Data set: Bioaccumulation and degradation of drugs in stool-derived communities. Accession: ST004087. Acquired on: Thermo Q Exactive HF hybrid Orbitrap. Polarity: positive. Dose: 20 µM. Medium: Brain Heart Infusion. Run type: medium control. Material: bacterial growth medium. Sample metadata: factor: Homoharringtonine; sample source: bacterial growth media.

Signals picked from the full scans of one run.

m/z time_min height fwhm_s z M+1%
124.0394 0.43 4.7e5 7 - -
213.1126 0.43 4.5e5 5 - -
165.0911 0.43 4.5e5 4 - -
205.0972 0.43 4.3e5 3 - -
251.1391 0.43 4.1e5 8 - -
250.1551 0.43 3.7e5 2 - -
233.1283 0.43 3.5e5 2 - -
200.9958 0.44 3.7e6 12 - -
231.1124 0.44 3.5e6 2 1 18
178.0863 0.44 1.6e6 3 - -
158.0812 0.44 1.4e6 9 - -
196.1333 0.44 1.3e6 3 - -
433.8192 0.44 1.3e6 2 - -
120.0446 0.44 1.2e6 4 - -
453.3071 0.44 1.2e6 2 - -
120.0809 0.44 1.1e6 4 - -
301.2122 0.44 1.0e6 2 - -
327.9184 0.44 1.0e6 2 - -
65.0061 0.44 9.5e5 2 - -
61.2815 0.44 8.5e5 2 - -
88.0761 0.44 8.1e5 5 - -
252.1707 0.44 7.5e5 2 - -
122.0602 0.44 7.5e5 3 - -
83.0608 0.44 6.7e5 4 - -
532.0103 0.44 6.4e5 2 - -
361.0844 0.44 6.2e5 2 - -
224.1280 0.44 6.1e5 3 - -
61.2825 0.44 5.9e5 2 - -
177.1022 0.44 5.5e5 5 - -
169.1335 0.44 5.2e5 2 - -
560.2485 0.44 4.9e5 2 - -
303.9040 0.44 4.6e5 2 - -
183.1128 0.44 3.5e6 7 1 8
386.0799 0.44 3.2e6 4 1 19
287.1964 0.44 1.7e6 2 - -
230.1397 0.44 8.3e5 4 - -
146.0812 0.44 8.0e5 2 - -
186.1125 0.44 7.5e5 4 - -
340.2233 0.44 5.9e5 2 - -
175.0866 0.44 5.5e5 3 - -
161.0710 0.44 4.0e5 3 - -
270.1237 0.44 3.9e5 2 - -
343.0581 0.44 3.7e5 3 - -
163.0866 0.44 3.4e5 9 - -
284.1394 0.45 4.6e6 2 - -
370.0519 0.45 1.7e6 4 1 15
311.1965 0.45 8.3e5 2 - -
160.0757 0.45 7.3e5 3 - -
107.0528 0.45 5.8e5 6 - -
306.1213 0.45 5.6e5 2 - -
326.0468 0.45 4.9e5 3 - -
126.0551 0.45 4.6e5 8 - -
119.0606 0.45 4.0e5 2 - -
574.2642 0.45 3.8e5 2 - -
187.1077 0.45 3.6e5 3 - -
108.0810 0.46 1.9e6 2 - -
151.0866 0.46 1.8e6 8 - -
133.0761 0.46 1.6e6 2 - -
61.0402 0.46 1.4e6 8 - -
300.1708 0.46 1.2e6 2 - -
192.1131 0.46 9.2e5 7 - -
111.0443 0.46 6.7e5 2 - -
127.0867 0.46 5.0e5 4 - -
515.9824 0.46 4.2e5 3 - -
122.0966 0.46 3.9e6 4 1 9
220.1445 0.46 2.8e6 7 1 11
188.0930 0.46 2.6e6 4 1 10
124.0759 0.46 1.8e6 3 - -
188.0741 0.46 1.6e6 6 - -
140.1070 0.46 1.1e6 2 - -
286.1550 0.46 5.8e5 4 - -
268.0505 0.46 4.8e5 2 - -
96.0447 0.47 4.2e6 1 1 7
281.0219 0.47 3.0e6 5 1 11
239.9954 0.47 2.6e6 5 - -
128.0707 0.47 2.4e6 8 - -
385.9256 0.47 1.9e6 3 - -
379.1064 0.47 1.0e6 6 - -
192.1019 0.47 1.0e6 7 - -
427.0620 0.47 5.8e5 2 - -
384.3473 0.47 5.5e5 9 - -
360.0230 0.47 5.3e5 2 - -
336.0844 0.47 4.9e5 6 - -
147.0917 0.47 4.5e5 3 - -
163.0696 0.47 3.9e5 5 - -
64.0163 0.47 3.7e5 7 - -
105.9543 0.47 3.5e5 7 - -
233.1034 0.48 1.6e6 6 - -
255.0764 0.48 2.5e6 2 - -
317.2072 0.48 6.4e5 2 - -
201.1234 0.48 6.2e5 4 - -
239.0113 0.48 4.1e5 4 - -
100.1124 0.48 3.8e5 7 - -
194.1540 0.49 1.6e6 15 - -
315.1913 0.49 1.1e6 2 - -
228.1231 0.49 9.5e5 4 - -
230.1751 0.49 8.1e5 2 - -
354.2388 0.50 1.3e6 2 - -
327.1913 0.50 1.1e6 2 - -
216.1595 0.50 7.3e5 2 - -
